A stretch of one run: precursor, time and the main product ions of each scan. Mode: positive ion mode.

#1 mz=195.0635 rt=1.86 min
peaks = [(70.021, 4), (72.894, 6), (83.019, 7), (98.021, 4), (98.938, 5), (109.003, 6), (110.034, 22), (121.042, 4), (123.009, 22), (123.974, 4), (124.078, 7), (132.926, 15), (138.034, 100), (139.036, 7), (142.922, 6), (150.938, 11), (151.972, 5), (154.043, 10), (181.107, 8), (195.064, 27)]

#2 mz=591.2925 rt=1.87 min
peaks = [(70.021, 18), (110.035, 36), (129.070, 15), (148.030, 13), (157.069, 22), (178.107, 12), (185.068, 33), (217.096, 13), (223.135, 61), (227.118, 16), (235.072, 30), (251.132, 32), (332.132, 100), (333.135, 17), (343.103, 16), (361.116, 22), (361.191, 18), (367.082, 14), (379.194, 14), (424.708, 21), (497.230, 13), (591.294, 32)]

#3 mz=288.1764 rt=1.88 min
peaks = [(69.026, 10), (72.037, 14), (86.056, 100), (118.052, 21), (129.069, 32), (143.088, 6), (175.081, 8), (227.119, 15)]

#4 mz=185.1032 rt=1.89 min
peaks = [(70.021, 12), (72.000, 14), (84.040, 10), (86.056, 100), (87.058, 13), (100.971, 7), (104.955, 13), (109.954, 7), (110.024, 9), (112.077, 46), (112.999, 35), (113.078, 7), (114.056, 15), (115.021, 9), (118.987, 15), (120.974, 9), (128.024, 17), (133.960, 7), (137.999, 6), (138.987, 9), (181.006, 6), (183.066, 19)]

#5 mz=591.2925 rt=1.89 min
peaks = [(110.035, 34), (157.069, 17), (185.067, 29), (217.101, 10), (223.133, 50), (227.118, 19), (235.072, 32), (240.119, 13), (251.133, 37), (314.121, 13), (332.133, 100), (333.136, 25), (343.107, 23), (345.122, 10), (361.117, 15), (361.189, 20), (424.706, 29), (425.208, 19), (425.718, 12), (474.247, 11), (497.232, 13), (591.293, 47)]

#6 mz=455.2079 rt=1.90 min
peaks = [(70.021, 5), (86.019, 5), (127.053, 4), (181.107, 5), (199.121, 5), (215.117, 16), (227.118, 100), (228.122, 12)]

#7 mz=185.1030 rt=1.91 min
peaks = [(69.026, 12), (70.021, 12), (72.001, 22), (84.004, 9), (84.040, 21), (86.055, 100), (91.013, 8), (98.938, 6), (100.969, 8), (112.075, 44), (112.999, 44), (113.081, 6), (114.058, 10), (115.020, 14), (118.985, 6), (128.025, 22), (137.003, 8), (137.040, 8), (140.078, 17), (140.981, 11), (162.992, 10), (183.065, 22)]

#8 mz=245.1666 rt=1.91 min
peaks = [(84.004, 13), (84.040, 5), (86.056, 100), (120.045, 14), (125.037, 11), (154.044, 19), (181.071, 31), (185.972, 4)]

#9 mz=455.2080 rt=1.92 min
peaks = [(70.021, 8), (86.020, 5), (86.056, 5), (127.053, 7), (181.108, 6), (199.120, 4), (215.117, 20), (227.118, 100), (228.122, 11)]

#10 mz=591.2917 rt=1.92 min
peaks = [(70.020, 11), (110.036, 31), (129.069, 9), (157.069, 18), (185.066, 37), (215.116, 12), (217.094, 12), (223.134, 54), (227.118, 15), (235.071, 25), (251.132, 36), (314.120, 10), (332.132, 100), (333.136, 15), (343.106, 11), (361.189, 25), (367.079, 12), (379.201, 13), (424.710, 23), (425.215, 13), (425.717, 12), (591.289, 48)]

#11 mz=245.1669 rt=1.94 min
peaks = [(69.026, 12), (70.021, 7), (84.005, 6), (84.039, 7), (86.056, 100), (98.937, 6), (120.047, 10), (125.037, 9), (154.044, 11), (181.071, 29)]

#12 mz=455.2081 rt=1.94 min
peaks = [(70.021, 5), (86.019, 5), (86.056, 5), (127.054, 9), (155.052, 5), (181.107, 6), (199.120, 6), (215.116, 21), (227.118, 100), (228.121, 10)]

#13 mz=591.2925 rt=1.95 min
peaks = [(110.035, 33), (148.029, 9), (157.068, 10), (185.067, 30), (187.084, 11), (217.094, 10), (223.133, 38), (227.119, 9), (235.072, 30), (240.114, 10), (251.131, 14), (332.133, 100), (333.136, 16), (343.106, 8), (361.117, 11), (361.190, 14), (379.196, 9), (411.717, 8), (424.711, 20), (425.207, 8), (501.224, 8), (591.289, 36)]

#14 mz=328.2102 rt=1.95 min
peaks = [(70.021, 27), (72.038, 24), (84.042, 6), (86.056, 100), (87.061, 6), (98.937, 11), (110.034, 10), (116.036, 88), (116.950, 7), (119.014, 5), (120.046, 15), (129.069, 12), (136.044, 10), (140.048, 4), (173.103, 6), (183.124, 7), (185.140, 66), (186.143, 4), (227.118, 5), (229.131, 5), (301.090, 5), (320.105, 5)]

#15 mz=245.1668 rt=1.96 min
peaks = [(69.025, 9), (70.021, 5), (84.041, 9), (86.056, 100), (87.058, 4), (98.937, 5), (120.047, 15), (125.037, 11), (154.043, 12), (172.085, 4), (181.071, 25), (182.076, 4)]

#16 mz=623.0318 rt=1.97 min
peaks = [(269.920, 4), (287.932, 5), (289.928, 8), (290.913, 5), (291.923, 5), (331.942, 12), (351.949, 8), (353.943, 4), (393.962, 23), (395.957, 4), (413.970, 14), (415.964, 12), (455.981, 19), (457.977, 7), (475.988, 21), (477.984, 40), (540.003, 100), (541.007, 10), (558.014, 32), (623.032, 94)]

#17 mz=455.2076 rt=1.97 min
peaks = [(70.021, 10), (86.020, 6), (86.056, 5), (127.053, 11), (155.053, 5), (181.070, 4), (181.108, 7), (199.120, 5), (215.116, 36), (227.118, 100), (228.121, 9)]

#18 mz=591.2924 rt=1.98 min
peaks = [(110.035, 28), (129.068, 9), (157.067, 10), (185.065, 23), (223.134, 59), (235.072, 29), (240.114, 9), (251.129, 33), (332.132, 100), (333.133, 11), (361.118, 11), (361.185, 24), (376.180, 9), (376.686, 8), (379.196, 10), (411.717, 10), (424.707, 26), (425.210, 22), (474.240, 13), (497.228, 8), (501.223, 8), (591.291, 31)]

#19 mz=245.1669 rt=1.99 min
peaks = [(69.026, 11), (70.020, 5), (84.003, 7), (84.039, 5), (86.056, 100), (120.046, 13), (125.037, 10), (154.044, 12), (181.072, 19)]

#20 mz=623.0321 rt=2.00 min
peaks = [(269.921, 4), (287.932, 5), (289.928, 6), (290.912, 5), (291.923, 5), (309.937, 5), (331.941, 13), (351.949, 9), (353.944, 5), (373.954, 5), (393.961, 25), (395.957, 5), (413.968, 13), (415.964, 13), (455.980, 20), (457.979, 7), (475.989, 24), (477.984, 39), (540.003, 100), (541.006, 10), (558.014, 32), (623.032, 98)]

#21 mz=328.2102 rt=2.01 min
peaks = [(70.021, 22), (72.038, 35), (84.039, 7), (86.056, 100), (87.059, 6), (98.938, 20), (110.036, 7), (116.036, 88), (116.950, 7), (117.040, 9), (120.047, 16), (129.070, 11), (136.042, 7), (155.051, 6), (183.122, 10), (185.140, 75), (186.146, 7), (213.133, 5), (227.118, 11), (229.132, 5), (271.083, 5), (273.064, 5)]

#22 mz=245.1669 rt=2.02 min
peaks = [(69.025, 15), (70.021, 8), (84.004, 5), (84.040, 4), (86.056, 100), (120.046, 8), (125.037, 5), (154.044, 10), (181.071, 18)]

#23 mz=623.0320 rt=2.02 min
peaks = [(125.958, 4), (269.919, 5), (287.932, 5), (289.927, 8), (290.912, 4), (291.923, 4), (331.942, 13), (351.950, 9), (353.945, 5), (373.955, 5), (393.961, 24), (413.970, 15), (415.965, 14), (455.981, 19), (457.976, 7), (475.988, 22), (477.983, 36), (540.003, 100), (541.005, 11), (558.015, 33), (559.014, 4), (623.032, 96)]

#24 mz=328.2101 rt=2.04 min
peaks = [(70.022, 26), (72.037, 24), (84.039, 13), (86.057, 78), (87.060, 4), (98.938, 14), (110.034, 9), (116.035, 100), (116.950, 5), (120.047, 11), (129.068, 8), (134.964, 6), (136.044, 6), (173.100, 6), (183.124, 7), (185.139, 68), (227.118, 7), (229.137, 5), (237.038, 8), (249.098, 4), (273.059, 6), (303.055, 6)]

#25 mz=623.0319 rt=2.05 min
peaks = [(269.920, 5), (287.931, 5), (289.928, 8), (290.912, 4), (311.934, 4), (329.945, 5), (331.941, 14), (333.937, 5), (351.949, 9), (353.944, 6), (393.962, 23), (395.957, 4), (413.970, 15), (415.965, 14), (455.982, 23), (457.979, 6), (475.989, 23), (477.985, 41), (540.003, 100), (541.006, 11), (558.015, 35), (623.032, 92)]

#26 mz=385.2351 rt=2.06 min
peaks = [(70.021, 48), (86.056, 16), (98.937, 32), (116.951, 16), (127.053, 15), (155.053, 17), (169.107, 32), (183.124, 100), (189.099, 22), (197.104, 22), (211.121, 38), (229.133, 27), (265.066, 15), (267.030, 16), (273.057, 17), (283.082, 31), (285.042, 16), (286.159, 72), (301.092, 57), (303.054, 62), (319.105, 47), (343.104, 28)]

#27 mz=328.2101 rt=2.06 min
peaks = [(70.021, 25), (72.037, 26), (84.041, 6), (86.056, 88), (98.937, 12), (110.036, 10), (116.035, 100), (116.951, 8), (120.047, 6), (127.054, 9), (129.069, 13), (136.044, 10), (173.102, 12), (183.124, 6), (185.140, 70), (186.140, 8), (229.136, 10), (237.036, 13), (255.048, 13), (273.056, 19), (285.045, 8), (303.054, 14)]

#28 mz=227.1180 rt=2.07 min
peaks = [(68.005, 6), (70.021, 7), (86.020, 6), (86.056, 7), (114.020, 4), (125.037, 60), (153.073, 14), (153.109, 6), (181.071, 100)]

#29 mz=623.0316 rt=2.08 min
peaks = [(269.920, 5), (287.933, 5), (289.928, 8), (290.913, 5), (291.924, 4), (331.942, 13), (333.937, 5), (351.948, 10), (353.944, 5), (373.954, 5), (393.962, 24), (395.956, 5), (413.969, 16), (415.964, 14), (455.981, 20), (457.977, 6), (475.988, 26), (477.984, 38), (540.003, 100), (541.007, 9), (558.015, 32), (623.031, 99)]

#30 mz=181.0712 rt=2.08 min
peaks = [(70.021, 12), (84.002, 6), (98.021, 5), (98.939, 21), (100.965, 4), (111.054, 4), (116.952, 9), (125.037, 100), (126.039, 4), (153.075, 6), (181.071, 69)]

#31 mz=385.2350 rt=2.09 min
peaks = [(70.021, 42), (98.937, 28), (116.951, 14), (127.053, 13), (129.069, 12), (169.106, 29), (181.072, 12), (183.123, 100), (189.099, 31), (197.104, 17), (211.123, 31), (229.133, 27), (255.047, 11), (267.030, 21), (273.061, 18), (283.081, 15), (285.041, 27), (286.160, 63), (301.092, 44), (303.053, 62), (319.103, 42), (345.069, 13)]

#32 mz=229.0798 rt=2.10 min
peaks = [(70.021, 7), (84.003, 4), (125.037, 56), (153.073, 12), (181.071, 100), (182.075, 7)]

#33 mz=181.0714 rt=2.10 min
peaks = [(70.020, 10), (84.004, 10), (84.039, 7), (98.023, 8), (98.938, 24), (102.930, 4), (111.056, 7), (116.951, 9), (125.038, 100), (126.041, 9), (134.963, 10), (153.072, 10), (153.113, 7), (154.075, 5), (181.071, 98)]

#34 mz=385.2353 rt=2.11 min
peaks = [(70.021, 40), (86.056, 14), (98.937, 28), (116.951, 14), (155.054, 10), (169.106, 25), (183.123, 100), (189.098, 24), (197.105, 19), (211.121, 36), (229.134, 22), (255.048, 12), (267.032, 10), (273.058, 15), (283.079, 13), (285.041, 18), (286.160, 52), (301.093, 25), (303.054, 64), (319.102, 33), (343.105, 13), (345.067, 9)]

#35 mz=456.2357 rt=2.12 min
peaks = [(70.021, 33), (86.019, 18), (86.055, 17), (127.053, 84), (129.068, 13), (143.050, 16), (143.088, 10), (155.052, 61), (156.055, 8), (169.106, 11), (171.049, 30), (175.092, 7), (181.071, 100), (197.104, 7), (213.065, 7), (215.117, 52), (216.123, 7), (227.118, 21), (229.079, 8), (229.134, 8), (302.156, 19), (399.218, 11)]

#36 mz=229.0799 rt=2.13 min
peaks = [(70.021, 6), (125.037, 54), (153.073, 13), (181.071, 100), (182.074, 7)]

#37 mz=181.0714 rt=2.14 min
peaks = [(70.021, 18), (84.003, 12), (98.938, 27), (116.952, 10), (125.037, 100), (134.965, 6), (153.073, 20), (154.074, 4), (181.071, 91)]

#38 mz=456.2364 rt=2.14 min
peaks = [(70.021, 36), (86.020, 11), (86.056, 20), (112.051, 8), (127.053, 99), (129.069, 19), (143.050, 11), (143.086, 11), (155.052, 58), (156.054, 8), (169.106, 11), (171.049, 37), (181.071, 100), (182.076, 10), (187.082, 7), (215.117, 34), (227.117, 8), (229.080, 18), (229.133, 11), (286.127, 7), (302.155, 27), (399.218, 11)]

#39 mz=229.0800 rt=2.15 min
peaks = [(70.021, 8), (125.037, 56), (153.073, 11), (181.071, 100), (182.075, 6)]

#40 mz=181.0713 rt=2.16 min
peaks = [(70.021, 19), (84.003, 4), (98.022, 4), (98.937, 23), (116.953, 11), (125.037, 100), (126.042, 5), (134.964, 5), (141.986, 5), (153.072, 13), (181.072, 86)]

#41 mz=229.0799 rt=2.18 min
peaks = [(70.021, 7), (125.037, 57), (153.073, 14), (181.071, 100), (182.075, 7), (183.066, 5)]

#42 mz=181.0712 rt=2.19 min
peaks = [(70.022, 15), (84.004, 5), (98.023, 7), (98.938, 21), (121.957, 5), (125.037, 100), (126.041, 8), (134.965, 6), (152.976, 5), (153.072, 16), (181.072, 80)]

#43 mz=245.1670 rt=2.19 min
peaks = [(69.026, 10), (70.021, 6), (84.003, 33), (84.039, 8), (86.056, 100), (110.035, 5), (120.047, 17), (125.036, 5), (129.069, 6), (130.030, 4), (132.070, 7), (154.044, 13), (167.045, 6), (170.069, 5), (172.085, 7), (181.072, 8), (182.072, 7)]

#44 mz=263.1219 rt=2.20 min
peaks = [(70.022, 13), (84.040, 5), (86.056, 6), (98.938, 7), (103.017, 13), (116.035, 21), (120.046, 100), (121.050, 7)]

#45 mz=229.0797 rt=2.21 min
peaks = [(70.022, 8), (84.003, 5), (125.037, 58), (153.073, 12), (181.071, 100), (182.074, 7), (183.066, 12)]

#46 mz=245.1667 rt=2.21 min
peaks = [(84.003, 29), (84.040, 9), (86.056, 100), (118.030, 8), (120.046, 18), (130.032, 23), (131.040, 10), (132.048, 9), (144.049, 14), (146.030, 8), (156.051, 15), (157.060, 50), (158.066, 12), (167.045, 43), (168.053, 37), (170.069, 31), (171.077, 37), (172.085, 88), (182.071, 83), (183.075, 10), (188.045, 8), (228.080, 13)]

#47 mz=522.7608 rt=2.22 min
peaks = [(70.021, 26), (86.056, 15), (127.053, 66), (129.069, 17), (155.052, 100), (171.048, 20), (187.082, 45), (203.078, 18), (215.117, 45), (217.096, 32), (235.072, 15), (242.130, 11), (244.110, 34), (252.117, 20), (260.106, 28), (272.145, 12), (309.141, 33), (332.132, 33), (357.166, 44), (369.201, 39), (466.263, 24), (472.232, 11)]

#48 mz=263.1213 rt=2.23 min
peaks = [(70.021, 12), (84.040, 5), (86.056, 4), (98.937, 7), (103.017, 18), (110.035, 4), (116.036, 20), (120.046, 100), (121.049, 7), (129.069, 5)]

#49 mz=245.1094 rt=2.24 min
peaks = [(84.003, 9), (86.056, 15), (118.030, 9), (130.033, 34), (131.040, 11), (132.048, 10), (143.043, 8), (144.050, 14), (146.029, 9), (156.052, 13), (157.060, 49), (158.066, 16), (167.045, 65), (168.053, 49), (169.059, 9), (170.070, 33), (171.077, 46), (172.085, 95), (173.089, 8), (182.071, 100), (183.075, 12), (228.081, 9)]

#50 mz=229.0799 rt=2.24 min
peaks = [(70.021, 5), (125.038, 52), (153.072, 10), (167.046, 12), (168.052, 8), (181.071, 100), (182.072, 12), (183.067, 15)]

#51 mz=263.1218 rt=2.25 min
peaks = [(70.021, 8), (84.040, 8), (98.936, 6), (103.017, 14), (110.035, 5), (116.036, 22), (120.046, 100), (121.050, 7)]

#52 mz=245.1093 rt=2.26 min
peaks = [(84.003, 6), (86.056, 8), (118.030, 7), (130.032, 30), (131.040, 14), (132.048, 14), (143.043, 10), (144.050, 17), (146.029, 10), (156.053, 16), (157.060, 57), (158.066, 14), (167.046, 68), (168.053, 56), (169.059, 8), (170.069, 43), (171.077, 52), (172.085, 91), (173.088, 8), (182.071, 100), (183.074, 10), (228.080, 10)]

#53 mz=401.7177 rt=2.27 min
peaks = [(70.021, 29), (84.040, 31), (86.056, 9), (129.069, 34), (130.017, 29), (136.044, 46), (147.046, 60), (181.108, 17), (183.087, 8), (183.123, 17), (197.105, 8), (200.116, 13), (227.082, 26), (233.108, 27), (244.110, 100), (245.114, 11), (247.125, 10), (261.106, 18), (281.182, 22), (282.168, 8), (299.193, 43), (396.252, 11)]

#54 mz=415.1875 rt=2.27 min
peaks = [(70.021, 10), (86.056, 5), (119.015, 7), (127.053, 6), (129.069, 6), (136.044, 100), (137.047, 8), (143.087, 4), (155.053, 7), (157.069, 11), (175.093, 4), (185.067, 6), (227.093, 41), (228.094, 4), (239.083, 6), (244.121, 32), (379.200, 13), (407.194, 20)]

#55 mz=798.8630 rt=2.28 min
peaks = [(143.087, 24), (145.019, 13), (171.050, 19), (171.086, 15), (244.110, 94), (245.113, 13), (272.108, 44), (442.222, 20), (504.242, 40), (542.746, 18), (543.248, 12), (551.751, 100), (552.255, 56), (552.755, 14), (559.324, 17), (632.779, 32), (633.282, 23), (633.778, 11), (713.806, 26), (714.309, 17), (714.807, 12), (798.864, 23)]

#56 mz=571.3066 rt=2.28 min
peaks = [(70.021, 9), (120.046, 8), (127.053, 6), (129.069, 5), (133.029, 7), (155.052, 8), (171.049, 6), (187.082, 5), (197.104, 8), (203.078, 5), (213.065, 9), (215.117, 42), (216.120, 6), (217.112, 9), (226.100, 5), (230.093, 100), (231.095, 10), (243.114, 20), (245.109, 6), (329.168, 6), (331.149, 8), (428.206, 14)]

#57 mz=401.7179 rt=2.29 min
peaks = [(70.021, 39), (84.040, 37), (129.069, 33), (130.017, 31), (136.044, 48), (147.046, 62), (181.108, 25), (182.104, 11), (183.087, 9), (183.124, 15), (197.105, 10), (200.116, 8), (227.081, 30), (233.108, 30), (244.110, 100), (245.114, 11), (247.125, 10), (261.105, 18), (281.181, 27), (288.187, 9), (299.192, 36), (396.252, 11)]

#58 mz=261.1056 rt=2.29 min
peaks = [(68.005, 5), (84.040, 7), (86.019, 9), (98.937, 27), (103.017, 15), (116.036, 7), (116.951, 12), (120.046, 100), (121.049, 6), (134.965, 5), (160.084, 16), (170.041, 19), (170.069, 11), (187.098, 13), (215.095, 5)]

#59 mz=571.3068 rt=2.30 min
peaks = [(70.021, 8), (120.047, 5), (127.053, 5), (129.069, 4), (133.029, 5), (155.052, 5), (171.049, 5), (197.104, 8), (213.065, 13), (215.117, 43), (216.119, 7), (217.113, 6), (226.097, 4), (230.093, 100), (231.096, 11), (243.114, 24), (244.116, 4), (245.109, 6), (329.168, 6), (331.148, 7), (428.206, 11)]

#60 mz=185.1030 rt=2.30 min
peaks = [(72.000, 4), (84.040, 100), (86.056, 18), (100.971, 6), (102.959, 5), (110.033, 4), (112.080, 5), (115.019, 4), (118.029, 5), (118.986, 7), (136.998, 9), (138.987, 7), (162.991, 5), (167.042, 6), (168.049, 20), (181.061, 6), (182.062, 4), (183.066, 15)]

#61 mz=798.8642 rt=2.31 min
peaks = [(143.088, 6), (171.049, 8), (244.110, 100), (245.114, 7), (261.106, 8), (272.107, 12), (299.194, 12), (396.251, 5), (407.187, 5), (504.242, 54), (505.243, 15), (551.752, 28), (552.253, 16), (559.322, 31), (560.327, 9), (603.314, 6), (632.779, 8), (633.280, 5), (713.811, 7), (714.314, 5), (717.837, 5), (798.871, 7)]

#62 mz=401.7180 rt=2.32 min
peaks = [(70.021, 33), (84.040, 31), (129.069, 28), (130.017, 30), (136.044, 51), (147.046, 65), (155.089, 8), (181.108, 26), (182.104, 11), (183.087, 9), (183.124, 15), (200.116, 10), (227.082, 25), (233.108, 29), (244.110, 100), (245.113, 13), (247.125, 10), (261.106, 17), (281.181, 28), (282.167, 10), (299.193, 42), (396.253, 13)]

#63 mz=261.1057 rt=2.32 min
peaks = [(68.005, 5), (84.040, 7), (86.019, 8), (91.015, 6), (98.937, 19), (103.017, 13), (116.951, 7), (120.046, 100), (121.050, 5), (160.084, 13), (170.042, 23), (170.069, 12), (187.099, 12), (215.097, 6)]

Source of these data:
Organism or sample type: Paenibacillus
Instrument: impact HD
This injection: material: bacterial culture extract; time: 96 h; medium: BHI
Project: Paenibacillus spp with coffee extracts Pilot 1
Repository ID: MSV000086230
